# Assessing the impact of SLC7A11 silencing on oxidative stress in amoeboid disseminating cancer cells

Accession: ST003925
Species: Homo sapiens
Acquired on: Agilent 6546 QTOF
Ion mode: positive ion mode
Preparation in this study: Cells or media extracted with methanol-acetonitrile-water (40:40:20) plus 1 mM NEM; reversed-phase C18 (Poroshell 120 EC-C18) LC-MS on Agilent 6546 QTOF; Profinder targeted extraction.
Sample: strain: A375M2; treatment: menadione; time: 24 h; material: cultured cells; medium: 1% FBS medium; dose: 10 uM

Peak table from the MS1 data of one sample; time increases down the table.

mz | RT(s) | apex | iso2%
116.940 | 589 | 2.6e4 | -
215.123 | 589 | 2.0e4 | -
374.214 | 589 | 1.3e4 | -
501.161 | 589 | 1.2e4 | -
565.278 | 589 | 8.4e3 | -
320.849 | 589 | 6.8e3 | -
118.927 | 589 | 6.7e3 | -
195.111 | 590 | 1.9e4 | -
117.930 | 590 | 1.2e4 | -
298.137 | 590 | 7.5e3 | -
298.868 | 591 | 1.5e4 | -
496.237 | 591 | 7.7e3 | -
246.932 | 591 | 7.4e3 | -
106.085 | 592 | 3.0e4 | -
495.237 | 592 | 1.4e4 | -
214.926 | 592 | 1.3e4 | -
491.792 | 592 | 1.1e4 | -
248.220 | 592 | 1.0e4 | -
218.938 | 592 | 8.8e3 | -
1018.574 | 592 | 6.6e3 | -
171.098 | 592 | 6.2e3 | -
982.573 | 592 | 5.5e3 | -
180.928 | 593 | 1.3e4 | -
520.328 | 594 | 1.1e4 | -
269.111 | 594 | 7.1e3 | -
348.113 | 594 | 6.7e3 | -
541.257 | 594 | 6.6e3 | -
343.127 | 594 | 5.4e3 | -
703.408 | 595 | 1.7e4 | -
334.219 | 595 | 1.5e4 | -
725.389 | 595 | 1.5e4 | -
596.130 | 595 | 9.5e3 | -
202.923 | 595 | 9.0e3 | -
600.391 | 595 | 7.9e3 | -
239.124 | 595 | 6.4e3 | -
757.406 | 596 | 3.2e4 | 16
429.140 | 596 | 3.1e4 | -
251.100 | 596 | 1.7e4 | -
326.115 | 596 | 1.2e4 | -
483.150 | 596 | 1.2e4 | -
